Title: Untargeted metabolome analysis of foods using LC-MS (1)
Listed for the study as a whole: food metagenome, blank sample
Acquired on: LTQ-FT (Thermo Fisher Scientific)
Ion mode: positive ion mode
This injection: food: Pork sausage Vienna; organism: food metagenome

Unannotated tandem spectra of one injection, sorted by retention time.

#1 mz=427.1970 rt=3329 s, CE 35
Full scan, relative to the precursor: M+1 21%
# major (> 25 %)
314.199 409.304 241.159
# minor (≤ 25 %)
381.164 408.331 420.509 309.154 295.331 185.044 309.987 269.286 255.109 325.205 386.296 417.699 385.342 410.253 339.168 180.086 280.199 389.217 329.154 418.350 239.296 369.061 395.015 279.337 355.246

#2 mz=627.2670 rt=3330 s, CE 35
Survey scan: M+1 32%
# major (> 25 %)
314.255
# minor (≤ 25 %)
608.631 598.244 591.403 590.498 583.411 378.357 552.861 599.177 475.351 433.245 609.695 571.786 420.354 466.277 580.774 595.233 401.841 611.355

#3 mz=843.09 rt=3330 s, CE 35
# major (> 25 %)
703.454 804.865 740.657 602.244
# minor (≤ 25 %)
811.496 261.960

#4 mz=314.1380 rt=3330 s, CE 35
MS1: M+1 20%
# major (> 25 %)
176.989 178.007
# minor (≤ 25 %)
297.090 144.999

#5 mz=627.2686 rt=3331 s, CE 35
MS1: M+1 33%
# major (> 25 %)
314.158
# minor (≤ 25 %)
609.483 599.428 557.165 568.165 427.468 521.973

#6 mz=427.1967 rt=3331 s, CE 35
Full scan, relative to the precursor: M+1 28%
# major (> 25 %)
314.138 418.330
# minor (≤ 25 %)
324.115 395.289

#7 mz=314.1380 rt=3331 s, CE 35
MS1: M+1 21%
# major (> 25 %)
176.986 178.009
# minor (≤ 25 %)
144.960

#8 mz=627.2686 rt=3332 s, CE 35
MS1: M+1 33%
# major (> 25 %)
314.211 402.195 610.514
# minor (≤ 25 %)
315.209 584.671 492.201 609.603 566.864 548.044 582.463 596.175 227.891 533.537 568.416 346.276 611.614

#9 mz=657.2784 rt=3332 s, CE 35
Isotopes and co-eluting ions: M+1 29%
# major (> 25 %)
344.202 314.382 542.614 642.384 639.372 613.379 597.052
# minor (≤ 25 %)
621.107 456.197 478.278 611.094 619.397 615.810 375.207 565.384 520.258 533.080 373.381 585.323 589.314 504.025 480.408 494.372 626.035 648.103 530.687 324.092

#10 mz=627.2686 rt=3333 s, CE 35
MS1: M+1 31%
# major (> 25 %)
314.246
# minor (≤ 25 %)
609.482

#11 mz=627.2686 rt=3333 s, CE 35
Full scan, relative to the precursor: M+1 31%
# major (> 25 %)
314.176 315.306 609.905 402.334
# minor (≤ 25 %)
473.252 621.045 477.498 579.032 610.564 583.347 466.092 570.455 401.348 511.621 550.212 280.279 462.101 218.104 433.220 568.529 573.533 581.490

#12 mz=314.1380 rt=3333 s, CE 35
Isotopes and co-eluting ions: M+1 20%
# major (> 25 %)
177.007 178.070
# minor (≤ 25 %)
145.009
